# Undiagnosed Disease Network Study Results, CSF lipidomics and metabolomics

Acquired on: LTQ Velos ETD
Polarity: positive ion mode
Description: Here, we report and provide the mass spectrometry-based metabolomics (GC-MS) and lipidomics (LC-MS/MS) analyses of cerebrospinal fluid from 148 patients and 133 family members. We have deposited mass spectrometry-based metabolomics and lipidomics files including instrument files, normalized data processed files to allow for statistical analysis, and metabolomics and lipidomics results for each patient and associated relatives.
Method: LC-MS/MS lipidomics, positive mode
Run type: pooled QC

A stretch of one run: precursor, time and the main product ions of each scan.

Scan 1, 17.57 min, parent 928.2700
MINOR, 0-10%: m/z 343.0294, 358.1092, 359.0173, 371.1873, 372.0374, 505.1431
INTERMEDIATE, 10-40%: m/z 355.0595, 356.0356, 357.0674, 373.0486, 429.0980, 430.0596, 431.0551, 432.0355, 433.0374, 447.0652, 892.5391
DOMINANT, 40-100%: m/z 893.1976

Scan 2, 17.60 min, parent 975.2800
INTERMEDIATE, 10-40%: m/z 639.5133, 726.4490, 792.6354, 799.6133, 802.6257, 858.5361, 876.3815, 939.1664
DOMINANT, 40-100%: m/z 741.5632, 800.6093, 857.3752, 890.5620, 914.5602, 916.4379, 917.4701, 942.4057, 956.5040, 957.4370

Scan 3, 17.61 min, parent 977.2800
INTERMEDIATE, 10-40%: m/z 371.3452, 722.4451, 801.5863, 859.4794, 927.4952, 939.8514
DOMINANT, 40-100%: m/z 521.3588, 741.5583, 856.8315, 890.5557, 891.4940, 901.8566, 917.4716, 918.7168, 919.5982, 941.1127, 959.2400, 970.4636

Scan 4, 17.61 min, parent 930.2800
INTERMEDIATE, 10-40%: m/z 357.0473, 431.1027, 432.0582, 433.0295, 894.6339
DOMINANT, 40-100%: m/z 895.2979

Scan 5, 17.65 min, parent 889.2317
MINOR, 0-10%: m/z 545.5336, 761.7471, 787.8118, 820.7592, 828.7598, 845.7338
INTERMEDIATE, 10-40%: m/z 341.0156, 560.3513, 829.6837, 830.6729, 831.6458, 852.8987, 870.8059, 871.7175, 873.1783
DOMINANT, 40-100%: m/z 355.0865, 429.1760, 804.4364

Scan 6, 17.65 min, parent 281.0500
MINOR, 0-10%: m/z 73.0520, 111.0516, 137.1046, 147.1955, 164.1366, 181.1337, 241.2216, 242.1498, 269.0058
INTERMEDIATE, 10-40%: m/z 149.0705, 150.0191, 151.1809, 168.1555, 205.1619, 206.1888, 221.2179
DOMINANT, 40-100%: m/z 207.1899, 263.3203

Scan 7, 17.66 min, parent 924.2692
MINOR, 0-10%: m/z 126.0659, 147.0658, 207.0329, 221.0858, 225.0434, 248.9786, 371.1028, 415.0345
INTERMEDIATE, 10-40%: m/z 149.0447, 223.0635, 266.9985, 281.0506, 285.0093, 299.0621, 359.0284, 429.0861
DOMINANT, 40-100%: m/z 341.0171, 355.0699

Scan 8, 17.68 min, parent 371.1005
MINOR, 0-10%: m/z 149.0450, 268.9781, 299.0613, 339.0374
INTERMEDIATE, 10-40%: m/z 281.0511
DOMINANT, 40-100%: m/z 266.9989, 285.0096, 355.0701

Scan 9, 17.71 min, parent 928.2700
MINOR, 0-10%: m/z 343.0938, 359.0267, 372.1483, 373.0938, 447.2117, 655.1426
INTERMEDIATE, 10-40%: m/z 354.9800, 355.9898, 357.0291, 358.0097, 429.1129, 430.0268, 431.0836, 432.0035, 433.0043, 891.3484, 892.3506
DOMINANT, 40-100%: m/z 893.1224

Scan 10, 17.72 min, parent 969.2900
MINOR, 0-10%: m/z 520.3719, 936.4750
INTERMEDIATE, 10-40%: m/z 627.4117, 781.3824, 879.9170, 906.6386, 918.7064, 925.7297, 932.7021
DOMINANT, 40-100%: m/z 523.3396, 577.2440, 830.7003, 861.7826, 884.3069, 909.3529, 911.3810

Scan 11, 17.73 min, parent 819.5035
MINOR, 0-10%: m/z 113.0556, 184.0737, 198.0871, 232.9683, 313.1198, 326.8762, 336.2578, 340.8619, 369.1828, 444.5354, 447.2861, 469.3117, 656.4457, 739.3906, 761.4482
INTERMEDIATE, 10-40%: m/z 439.1276
DOMINANT, 40-100%: m/z 495.1905, 635.4434

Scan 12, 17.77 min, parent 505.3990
INTERMEDIATE, 10-40%: m/z 280.9721, 282.0987, 283.0991, 343.0907, 416.2934, 417.0588, 418.0233, 420.7774, 445.1530, 445.9494, 448.2721, 462.0031, 496.7724
DOMINANT, 40-100%: m/z 447.2662, 487.3731, 488.3094, 497.3944, 505.3935

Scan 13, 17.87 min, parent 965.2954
INTERMEDIATE, 10-40%: m/z 671.4622, 847.1124, 847.9204, 849.3933, 877.1298, 879.7614, 880.5872, 904.6712, 921.7124, 927.2667, 928.5061, 932.9842, 946.8666
DOMINANT, 40-100%: m/z 905.5466, 906.8871, 907.6400, 929.3940, 947.7830

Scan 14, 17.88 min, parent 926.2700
MINOR, 0-10%: m/z 281.1231, 341.0184, 447.2066, 810.7952, 841.4628, 875.2626, 908.0477
INTERMEDIATE, 10-40%: m/z 355.1044, 356.1404, 357.0776, 371.1618, 429.0004, 430.1108, 431.1419, 445.1636, 653.1597, 889.9181
DOMINANT, 40-100%: m/z 891.1339

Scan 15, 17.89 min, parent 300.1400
MINOR, 0-10%: m/z 72.0675, 180.1429, 206.1343, 245.1675, 261.2914, 264.0238, 270.2822
INTERMEDIATE, 10-40%: m/z 81.0788, 212.0952, 213.0395, 259.9911, 262.0328, 265.1718, 283.8787
DOMINANT, 40-100%: m/z 240.1293, 241.2028, 282.2395, 283.2264

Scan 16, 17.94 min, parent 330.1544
MINOR, 0-10%: m/z 73.1028, 130.1536, 148.0020, 187.1364, 213.1829, 238.2335, 255.1804, 273.1629
INTERMEDIATE, 10-40%: m/z 145.1806, 207.1525, 258.2452, 268.2397, 272.1132, 311.3600, 312.2393, 313.2850
DOMINANT, 40-100%: m/z 186.1010, 270.2921

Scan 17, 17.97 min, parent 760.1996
MINOR, 0-10%: m/z 149.0450, 207.0325, 297.0824, 359.0285, 371.1011
INTERMEDIATE, 10-40%: m/z 225.0430, 266.9991, 285.0096, 299.0618, 341.0179, 429.0885
DOMINANT, 40-100%: m/z 223.0637, 281.0512, 355.0701

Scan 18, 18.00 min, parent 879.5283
MINOR, 0-10%: m/z 181.0262, 283.1095, 370.1862, 523.3189, 558.2098, 614.2735, 670.3371
INTERMEDIATE, 10-40%: m/z 313.1201, 369.1829, 391.2247, 557.2073, 580.3851, 669.3318
DOMINANT, 40-100%: m/z 579.3816, 613.2693

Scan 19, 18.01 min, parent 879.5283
MINOR, 0-10%: m/z 613.2237
INTERMEDIATE, 10-40%: m/z 669.3218, 823.4455
DOMINANT, 40-100%: m/z 579.3779

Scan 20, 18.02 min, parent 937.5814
MINOR, 0-10%: m/z 579.5550, 610.2895, 687.0385, 775.1937, 821.6517, 831.2748, 832.7392, 850.0857, 852.4725, 875.8896, 877.2920, 880.5908, 888.5848, 901.6382, 919.6110
INTERMEDIATE, 10-40%: m/z 849.2674, 878.4342
DOMINANT, 40-100%: m/z 879.5608

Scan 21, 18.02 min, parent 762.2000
INTERMEDIATE, 10-40%: m/z 207.0324, 224.0642, 225.0453, 266.9993, 268.9965, 282.0517, 283.0486, 285.0097, 287.0065, 299.0615, 301.0594, 341.0174, 343.0159
DOMINANT, 40-100%: m/z 223.0637, 281.0512, 355.0704, 356.0708, 357.0677

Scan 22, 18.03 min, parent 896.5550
MINOR, 0-10%: m/z 720.4633, 779.1381, 784.4762, 811.2805, 836.3723, 837.8359, 853.0074, 860.6236
INTERMEDIATE, 10-40%: m/z 596.4472, 611.5214, 778.4380, 780.5143, 839.4172, 878.8309
DOMINANT, 40-100%: m/z 838.4758, 840.4542, 879.5844, 896.5641

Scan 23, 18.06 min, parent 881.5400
INTERMEDIATE, 10-40%: m/z 181.0261, 313.1198, 314.1236, 369.1826, 370.1861, 391.2245, 392.2281, 557.2072, 558.2101, 559.2122, 579.3813, 613.2688, 670.3358, 671.3389
DOMINANT, 40-100%: m/z 580.3844, 581.3877, 614.2723, 615.2759

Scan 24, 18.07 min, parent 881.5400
MINOR, 0-10%: m/z 613.2653, 614.2658, 615.2451, 669.3754, 823.5422
INTERMEDIATE, 10-40%: m/z 670.3140, 671.2891, 824.4856, 825.4299
DOMINANT, 40-100%: m/z 579.4461, 580.3848, 581.3075

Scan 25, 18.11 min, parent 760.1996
MINOR, 0-10%: m/z 149.0452, 207.0324, 297.0824, 359.0292, 371.1015
INTERMEDIATE, 10-40%: m/z 225.0431, 266.9991, 285.0099, 299.0619, 341.0179, 429.0886
DOMINANT, 40-100%: m/z 223.0637, 281.0513, 355.0703

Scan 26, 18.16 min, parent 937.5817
MINOR, 0-10%: m/z 610.2985, 677.6295, 725.7128, 848.3268, 877.4709, 894.5101, 902.5019, 919.7505
INTERMEDIATE, 10-40%: m/z 774.2330, 775.1050, 806.7562, 808.9603, 849.1468, 878.8097, 888.5897, 918.8793, 937.5770
DOMINANT, 40-100%: m/z 879.6165

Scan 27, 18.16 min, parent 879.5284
MINOR, 0-10%: m/z 181.0261, 283.1094, 523.3186
INTERMEDIATE, 10-40%: m/z 313.1198, 369.1826, 391.2245, 557.2068, 669.3315
DOMINANT, 40-100%: m/z 579.3812, 613.2688

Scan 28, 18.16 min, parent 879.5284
MINOR, 0-10%: m/z 580.0072, 613.1951
INTERMEDIATE, 10-40%: m/z 669.2714, 823.4136
DOMINANT, 40-100%: m/z 579.3563

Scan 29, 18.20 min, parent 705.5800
MINOR, 0-10%: m/z 686.5518
INTERMEDIATE, 10-40%: m/z 185.0286, 186.0373, 687.5303
DOMINANT, 40-100%: m/z 184.0681

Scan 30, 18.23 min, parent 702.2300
MINOR, 0-10%: m/z 285.0086, 299.0597, 361.0252, 429.0905
INTERMEDIATE, 10-40%: m/z 223.0638, 266.9993, 281.0513, 282.0513, 283.0486, 341.0174, 342.0180, 343.0161, 371.1017, 373.0987, 431.0869
DOMINANT, 40-100%: m/z 355.0699, 356.0706, 357.0674

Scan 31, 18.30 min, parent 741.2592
MINOR, 0-10%: m/z 139.9425, 155.0099, 182.0816, 209.0542, 309.2852, 379.7720, 444.2190, 492.7643, 502.4947, 545.1565, 555.7625, 558.4625, 635.1923
INTERMEDIATE, 10-40%: m/z 184.0733
DOMINANT, 40-100%: m/z 162.9556, 682.4572

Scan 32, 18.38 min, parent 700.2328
MINOR, 0-10%: m/z 147.0653, 149.0448, 207.0323, 221.0834, 225.0421, 237.0795, 297.0796, 371.1006, 429.0876
INTERMEDIATE, 10-40%: m/z 223.0635, 266.9991, 281.0511, 285.0094, 299.0615, 341.0173, 359.0290
DOMINANT, 40-100%: m/z 355.0698

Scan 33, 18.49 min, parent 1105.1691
MINOR, 0-10%: m/z 755.7086, 952.8962, 999.0757, 1021.3975, 1037.1028, 1046.7798, 1069.8667, 1088.5625
INTERMEDIATE, 10-40%: m/z 754.8685, 988.3224, 1040.9602, 1048.2286, 1056.6882, 1069.1544, 1087.7135
DOMINANT, 40-100%: m/z 967.0570, 1054.9724, 1071.0276

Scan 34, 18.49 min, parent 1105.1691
MINOR, 0-10%: m/z 696.4300, 770.6159, 892.1384
INTERMEDIATE, 10-40%: m/z 754.5833, 755.5660, 756.6744, 757.7441, 951.9819, 966.0189, 987.4882, 1020.3538, 1040.0569, 1045.3787, 1046.9578, 1069.4896, 1087.8439
DOMINANT, 40-100%: m/z 1054.0044, 1070.1783

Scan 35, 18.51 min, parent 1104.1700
MINOR, 0-10%: m/z 696.4525, 770.3707, 951.0024, 980.9434, 1038.9388, 1041.4298, 1045.5735, 1046.3989, 1054.3624, 1086.7167
INTERMEDIATE, 10-40%: m/z 754.5308, 756.6133, 965.0732, 1044.4900, 1052.5035
DOMINANT, 40-100%: m/z 755.4937, 1053.1271, 1068.9000

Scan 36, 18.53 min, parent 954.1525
MINOR, 0-10%: m/z 225.0432, 299.0611, 640.8529
INTERMEDIATE, 10-40%: m/z 147.0656, 221.0843, 281.0510, 326.9657, 341.0179, 344.9767, 400.9847, 534.9706, 668.9559, 742.9732
DOMINANT, 40-100%: m/z 149.0449, 460.9515, 594.9365, 654.9039, 728.9229

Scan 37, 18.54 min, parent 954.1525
MINOR, 0-10%: m/z 682.9532, 742.9681, 846.9788, 904.3923, 919.0199, 920.3549, 937.0087
INTERMEDIATE, 10-40%: m/z 816.9567, 830.9875, 921.0294
DOMINANT, 40-100%: m/z 905.0381

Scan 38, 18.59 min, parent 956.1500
INTERMEDIATE, 10-40%: m/z 147.0652, 221.0843, 281.0504, 401.9849, 462.9485, 534.9684, 536.9696, 594.9373, 595.9362, 596.9346, 655.9005, 670.9550, 728.9266, 729.9211, 744.9743
DOMINANT, 40-100%: m/z 149.0448, 656.9023, 730.9220

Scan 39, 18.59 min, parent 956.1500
MINOR, 0-10%: m/z 745.0225, 832.1857, 849.1336, 850.8833, 906.4323, 922.3813, 938.2299
INTERMEDIATE, 10-40%: m/z 818.9800, 833.0529, 921.0553, 923.1019, 939.1117
DOMINANT, 40-100%: m/z 907.0941

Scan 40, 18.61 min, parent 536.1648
MINOR, 0-10%: m/z 167.0556, 223.0638, 225.0432, 239.0952, 344.9768, 355.0702, 359.0287, 503.1081
INTERMEDIATE, 10-40%: m/z 147.0658, 149.0449, 221.0845, 299.0619, 326.9661, 341.0179
DOMINANT, 40-100%: m/z 281.0512, 415.0370

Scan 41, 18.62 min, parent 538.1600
MINOR, 0-10%: m/z 326.9657, 341.0182
INTERMEDIATE, 10-40%: m/z 147.0656, 151.0415, 221.0843, 223.0676, 299.0616, 300.0622, 328.9630, 343.0154, 346.9736, 416.0367
DOMINANT, 40-100%: m/z 149.0448, 281.0511, 282.0516, 283.0484, 301.0589, 417.0349

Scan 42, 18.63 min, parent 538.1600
MINOR, 0-10%: m/z 282.0255, 504.2747
INTERMEDIATE, 10-40%: m/z 281.0410, 283.0219, 520.2584
DOMINANT, 40-100%: m/z 505.0757, 521.1019

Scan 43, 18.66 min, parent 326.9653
MINOR, 0-10%: m/z 127.9319
INTERMEDIATE, 10-40%: m/z 85.0997, 110.9586, 177.1909, 183.0125, 212.1830, 221.2708, 222.7650, 251.0213, 266.2263, 268.2926, 269.0900, 283.2982, 295.2366
DOMINANT, 40-100%: m/z 133.1647, 253.1884, 265.1292, 309.1091

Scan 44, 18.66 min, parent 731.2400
MINOR, 0-10%: m/z 311.0987
INTERMEDIATE, 10-40%: m/z 185.0769, 237.0793, 238.0799
DOMINANT, 40-100%: m/z 184.0733

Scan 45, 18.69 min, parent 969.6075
MINOR, 0-10%: m/z 189.0308, 245.0936, 281.2473, 301.1574
INTERMEDIATE, 10-40%: m/z 311.2581, 401.2084, 612.4110
DOMINANT, 40-100%: m/z 611.4065

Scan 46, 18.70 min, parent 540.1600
INTERMEDIATE, 10-40%: m/z 147.0656, 149.0623, 151.0416, 281.0511, 282.0514, 284.0487, 302.0593, 303.0560, 328.9628, 330.9608, 345.0134, 417.0350, 418.0348
DOMINANT, 40-100%: m/z 149.0449, 283.0484, 285.0457, 301.0590, 419.0323

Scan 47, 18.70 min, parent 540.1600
MINOR, 0-10%: m/z 281.0202, 282.0711, 284.0232, 285.0215, 506.0093, 522.4459, 523.7105
INTERMEDIATE, 10-40%: m/z 283.0159
DOMINANT, 40-100%: m/z 507.0500, 523.0750

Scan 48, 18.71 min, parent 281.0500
MINOR, 0-10%: m/z 81.0709, 137.0034, 179.1527, 183.1566, 193.0390, 198.2368, 262.1697, 264.1398
INTERMEDIATE, 10-40%: m/z 104.8753, 149.1551, 150.9680, 161.0903, 205.0999, 245.1298, 266.9973
DOMINANT, 40-100%: m/z 206.1647, 207.1311, 263.2867

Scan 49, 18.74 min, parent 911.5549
MINOR, 0-10%: m/z 241.0624, 301.1563
INTERMEDIATE, 10-40%: m/z 189.0311, 245.0938, 281.2476
DOMINANT, 40-100%: m/z 311.2581, 401.2088, 611.4069

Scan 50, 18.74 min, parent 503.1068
MINOR, 0-10%: m/z 167.0554, 239.0950, 324.9862, 359.0286, 399.0049
INTERMEDIATE, 10-40%: m/z 221.0844, 341.0179, 344.9766, 415.0368
DOMINANT, 40-100%: m/z 147.0657, 149.0449, 281.0511, 299.0618, 326.9659

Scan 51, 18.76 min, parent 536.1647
MINOR, 0-10%: m/z 167.0557, 223.0638, 225.0430, 239.0953, 344.9767, 355.0708, 359.0287, 503.1095
INTERMEDIATE, 10-40%: m/z 147.0657, 149.0449, 221.0845, 299.0619, 326.9660, 341.0179
DOMINANT, 40-100%: m/z 281.0512, 415.0370

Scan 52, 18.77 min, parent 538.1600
MINOR, 0-10%: m/z 281.0238, 282.0882, 504.2060, 520.0887
INTERMEDIATE, 10-40%: m/z 283.0534, 505.0930
DOMINANT, 40-100%: m/z 521.1341

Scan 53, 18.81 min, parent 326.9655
MINOR, 0-10%: m/z 141.0928, 265.0780
INTERMEDIATE, 10-40%: m/z 189.1356, 194.2375, 215.2569, 221.1099, 251.1108, 253.2545, 267.1777, 271.1671, 291.7145, 294.3087, 295.1420, 308.1375, 310.0027
DOMINANT, 40-100%: m/z 133.1453, 177.1128, 309.1799

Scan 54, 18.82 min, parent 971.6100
MINOR, 0-10%: m/z 189.0300, 246.0976, 281.2476, 282.2504, 313.2660, 403.2149
INTERMEDIATE, 10-40%: m/z 245.0935, 311.2580, 312.2617, 401.2090, 402.2110, 611.4067
DOMINANT, 40-100%: m/z 612.4106, 613.4141

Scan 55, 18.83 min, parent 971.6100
INTERMEDIATE, 10-40%: m/z 611.4099, 613.4579, 911.7150
DOMINANT, 40-100%: m/z 612.3831, 912.5747, 913.4999

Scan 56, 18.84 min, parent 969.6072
MINOR, 0-10%: m/z 245.0934, 281.2472, 301.1563, 701.3577
INTERMEDIATE, 10-40%: m/z 311.2580, 401.2085, 612.4116
DOMINANT, 40-100%: m/z 611.4065

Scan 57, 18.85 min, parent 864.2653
MINOR, 0-10%: m/z 147.0664, 149.0447, 207.0324, 221.0843, 223.0635, 225.0422, 311.0971, 371.1036, 415.0377, 429.0872
INTERMEDIATE, 10-40%: m/z 266.9987, 281.0511, 285.0101, 299.0632, 359.0287
DOMINANT, 40-100%: m/z 237.0794, 341.0180, 355.0703

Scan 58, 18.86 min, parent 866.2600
MINOR, 0-10%: m/z 280.9651, 429.0432, 430.0305, 431.0045, 445.0214, 503.0620, 504.0728, 579.0204
INTERMEDIATE, 10-40%: m/z 356.0333, 357.0061, 371.0389, 447.0349, 505.0292, 780.4943, 781.4889, 831.0657
DOMINANT, 40-100%: m/z 355.0186, 817.0072

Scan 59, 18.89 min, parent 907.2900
INTERMEDIATE, 10-40%: m/z 505.3900, 595.2153, 597.0087, 629.5323, 739.2981, 795.4516, 820.3816, 830.8953, 888.0676, 890.0212
DOMINANT, 40-100%: m/z 504.3708, 624.2263, 650.7803, 780.6599, 846.6229, 847.5590, 851.4316, 852.1326

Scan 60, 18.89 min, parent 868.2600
INTERMEDIATE, 10-40%: m/z 108.9693, 117.0248, 201.0052, 201.8084, 238.0791, 282.0492, 285.0085, 304.1930, 343.0145, 563.8990, 627.4702, 689.1286
DOMINANT, 40-100%: m/z 237.0792, 239.0753, 283.0485, 355.0669, 356.0697, 357.0677

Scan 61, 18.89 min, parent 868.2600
MINOR, 0-10%: m/z 359.0287, 373.1241, 431.1143, 433.0709, 447.1242, 505.1695, 506.0687, 579.1086, 580.1245, 581.0718, 782.6290, 817.4510
INTERMEDIATE, 10-40%: m/z 355.1063, 356.0662, 357.0605, 358.1086, 833.1657
DOMINANT, 40-100%: m/z 819.0499

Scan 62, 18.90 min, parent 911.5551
MINOR, 0-10%: m/z 241.0625, 301.1562
INTERMEDIATE, 10-40%: m/z 189.0310, 245.0937, 281.2474, 311.2581
DOMINANT, 40-100%: m/z 401.2087, 611.4067

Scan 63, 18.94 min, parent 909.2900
MINOR, 0-10%: m/z 282.9353, 631.3131, 652.1964, 653.2789, 684.9988, 727.6864, 760.4597, 807.6804, 833.6077, 880.6922, 891.1592, 891.7708
INTERMEDIATE, 10-40%: m/z 286.8820, 504.3749, 858.2975, 879.8611
DOMINANT, 40-100%: m/z 780.4983, 781.5346

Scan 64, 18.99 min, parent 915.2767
INTERMEDIATE, 10-40%: m/z 469.3197, 613.5430, 614.5405, 615.5104, 782.5874, 796.6127, 797.6620, 840.5250, 855.5782, 865.5769, 879.5961
DOMINANT, 40-100%: m/z 727.5779, 780.6665, 781.6059, 830.6686, 856.6087, 857.6796, 864.4969

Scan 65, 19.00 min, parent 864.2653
MINOR, 0-10%: m/z 105.9721, 147.0653, 149.0449, 151.8928, 191.1936, 221.0856, 415.0361, 672.0889, 702.1543
INTERMEDIATE, 10-40%: m/z 266.9992, 281.0512, 285.0086, 299.0620, 359.0287, 429.0858
DOMINANT, 40-100%: m/z 237.0790, 341.0177, 355.0703

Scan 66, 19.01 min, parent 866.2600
MINOR, 0-10%: m/z 373.0831, 446.2048, 447.1411, 503.0441
INTERMEDIATE, 10-40%: m/z 356.0595, 429.0729, 431.0498, 445.2455, 505.1830, 577.0900, 579.1747, 780.5441, 781.6625, 816.4658, 831.2708
DOMINANT, 40-100%: m/z 355.0298, 357.0071, 817.1660

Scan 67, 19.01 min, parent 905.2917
INTERMEDIATE, 10-40%: m/z 431.1474, 478.3137, 609.0726, 648.1699, 660.5338, 727.5372, 743.1671, 760.6753, 787.3627, 845.4473, 866.4126, 887.7191, 895.7665, 903.5621
DOMINANT, 40-100%: m/z 780.6607, 817.0598, 847.5362, 849.4636

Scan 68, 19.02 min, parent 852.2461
MINOR, 0-10%: m/z 147.0656, 149.0450, 207.0318, 225.0436, 277.9658, 371.1013, 478.3279, 502.3300, 701.9839
INTERMEDIATE, 10-40%: m/z 223.0639, 266.9986, 285.0094, 299.0617, 359.0284, 429.0881
DOMINANT, 40-100%: m/z 281.0510, 341.0179, 355.0701

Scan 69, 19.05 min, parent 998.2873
MINOR, 0-10%: m/z 147.0657, 207.0323, 221.0846, 324.9857, 326.9658, 371.1008, 415.0374
INTERMEDIATE, 10-40%: m/z 149.0449, 223.0637, 225.0432, 266.9992, 285.0097, 299.0620, 359.0287, 429.0886
DOMINANT, 40-100%: m/z 281.0512, 341.0179, 355.0703

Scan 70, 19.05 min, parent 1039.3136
INTERMEDIATE, 10-40%: m/z 397.0052, 986.8544, 1006.5184, 1020.6999
DOMINANT, 40-100%: m/z 727.6446, 738.6511, 781.5426, 806.6026, 817.0414, 895.1170, 919.4308, 920.6741, 954.7439, 960.6183, 979.1233, 980.0987, 981.0128, 1008.4973

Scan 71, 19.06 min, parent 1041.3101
MINOR, 0-10%: m/z 375.1805, 728.5585, 743.4905, 756.4440, 865.5336, 924.6341, 982.3128
INTERMEDIATE, 10-40%: m/z 522.9648, 615.1615, 683.4937, 700.1879, 839.4543, 876.3123, 952.9631, 954.5476, 998.5104, 1006.3967
DOMINANT, 40-100%: m/z 983.5850

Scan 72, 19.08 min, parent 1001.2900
MINOR, 0-10%: m/z 282.1039, 371.0718, 372.0605, 446.1277
INTERMEDIATE, 10-40%: m/z 280.9821, 355.0388, 356.0435, 357.0451, 429.0110, 430.0772, 431.1004, 432.0519, 503.0428, 504.0421, 505.0840, 506.0553, 964.8882
DOMINANT, 40-100%: m/z 966.1078

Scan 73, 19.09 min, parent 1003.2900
INTERMEDIATE, 10-40%: m/z 281.0179, 283.0327, 355.1168, 356.0673, 357.0420, 373.0875, 429.0844, 430.1050, 431.0607, 432.0760, 433.0547, 504.0812, 505.0875, 506.1037, 507.0814, 966.7614, 967.4931
DOMINANT, 40-100%: m/z 968.2051

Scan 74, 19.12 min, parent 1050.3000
INTERMEDIATE, 10-40%: m/z 570.4290, 657.7407, 669.2716, 786.4250, 811.6653, 830.9371, 932.4574, 1006.6503, 1014.1996, 1032.7957
DOMINANT, 40-100%: m/z 637.5458, 892.6198, 901.4340, 919.7802, 976.5779, 992.6546, 999.1869, 1015.1081
